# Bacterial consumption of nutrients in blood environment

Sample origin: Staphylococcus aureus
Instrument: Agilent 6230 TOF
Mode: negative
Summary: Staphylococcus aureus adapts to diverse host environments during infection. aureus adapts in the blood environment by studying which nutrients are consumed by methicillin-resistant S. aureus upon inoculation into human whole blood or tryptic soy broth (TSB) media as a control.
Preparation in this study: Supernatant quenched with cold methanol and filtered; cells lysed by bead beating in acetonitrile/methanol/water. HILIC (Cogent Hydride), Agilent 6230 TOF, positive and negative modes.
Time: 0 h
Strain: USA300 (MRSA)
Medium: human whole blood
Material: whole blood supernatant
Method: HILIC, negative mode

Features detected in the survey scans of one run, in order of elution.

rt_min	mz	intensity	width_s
10.27	296.977	9.2e3	74
10.27	344.963	8.5e3	12
10.27	412.947	7.6e3	10
10.27	328.987	7.3e3	12
10.27	722.779	6.9e3	82
10.27	486.870	6.2e3	82
10.27	160.955	6.2e3	31
10.28	276.973	8.1e3	12
10.30	223.043	1.1e4	8
10.30	182.989	1.0e4	23
10.30	223.078	8.3e3	6
10.30	362.940	6.9e3	151
10.32	364.086	2.4e4	25
10.32	253.093	2.0e4	33
10.32	296.887	7.1e3	16
10.33	250.121	1.1e4	10
10.33	517.255	7.2e3	57
10.35	574.322	3.9e4	75
10.35	136.991	1.8e4	29
10.35	207.087	1.3e4	34
10.35	90.130	1.2e4	6
10.35	1065.926	8.8e3	77
10.35	66.000	7.7e3	82
10.35	629.380	6.2e3	55
10.37	297.149	1.6e4	48
10.37	1021.647	1.1e4	8
10.38	813.469	2.9e4	67
10.38	497.303	6.4e3	57
10.40	649.512	2.4e4	68
10.40	251.101	7.8e3	19
10.42	145.971	2.3e4	108
10.42	240.087	1.5e4	114
10.42	214.956	8.4e3	20
10.43	626.791	1.0e4	98
10.43	406.855	9.9e3	111
10.45	794.720	6.9e3	41
10.48	213.940	1.9e4	46
10.48	495.302	1.6e4	56
10.48	332.988	1.0e4	12
10.48	351.091	1.0e4	29
10.48	177.063	9.3e3	85
10.48	225.058	8.0e3	16
10.48	180.841	7.0e3	42
10.48	560.803	6.3e3	95
10.52	144.922	2.1e4	82
10.52	1038.015	7.0e3	8
10.52	570.836	6.2e3	22
10.53	636.818	1.7e4	110
10.53	186.917	1.2e4	132
10.53	300.070	6.3e3	29
10.55	136.993	1.7e4	14
10.55	111.856	1.1e4	10
10.55	99.972	7.3e3	48
10.57	558.804	9.8e3	104
10.58	332.993	1.2e4	13
10.58	132.918	1.2e4	65
10.58	325.055	9.1e3	21
10.58	778.741	8.2e3	98
10.58	710.755	7.7e3	74
10.58	408.853	7.1e3	103
10.58	628.792	7.1e3	93
10.58	252.099	6.7e3	11
10.60	269.084	3.4e4	26
10.60	331.002	1.2e4	18
10.60	271.077	1.1e4	24
10.60	193.082	7.0e3	30
10.60	672.849	6.6e3	27
10.62	310.115	1.2e4	20
10.62	250.128	9.6e3	9
10.62	846.728	6.4e3	78
10.63	223.074	1.7e4	13
10.67	220.943	1.6e4	23
10.67	248.039	8.3e3	34
10.68	254.905	1.2e4	109
10.68	307.065	7.1e3	14
10.68	379.138	6.9e3	11
10.70	378.102	2.6e4	18
10.70	264.108	9.2e3	20
10.70	211.970	8.1e3	25
10.72	474.842	1.1e4	95
10.72	265.939	8.4e3	75
10.72	211.080	7.9e3	9
10.73	90.126	1.4e4	32
10.73	1021.631	1.1e4	26
10.73	225.061	9.0e3	20
10.73	253.035	6.6e3	4
10.75	182.986	1.2e4	13
10.75	266.934	1.1e4	57
10.75	772.790	1.0e4	93
10.75	694.778	9.5e3	97
10.77	409.182	9.2e3	10
10.77	152.993	6.9e3	35
10.80	178.842	1.7e4	94
10.80	226.051	1.0e4	9
10.80	762.764	9.0e3	87
10.80	856.751	7.2e3	95
10.80	654.796	6.5e3	54
10.80	196.027	6.4e3	19
10.82	626.297	1.0e4	9
10.82	830.743	6.7e3	12
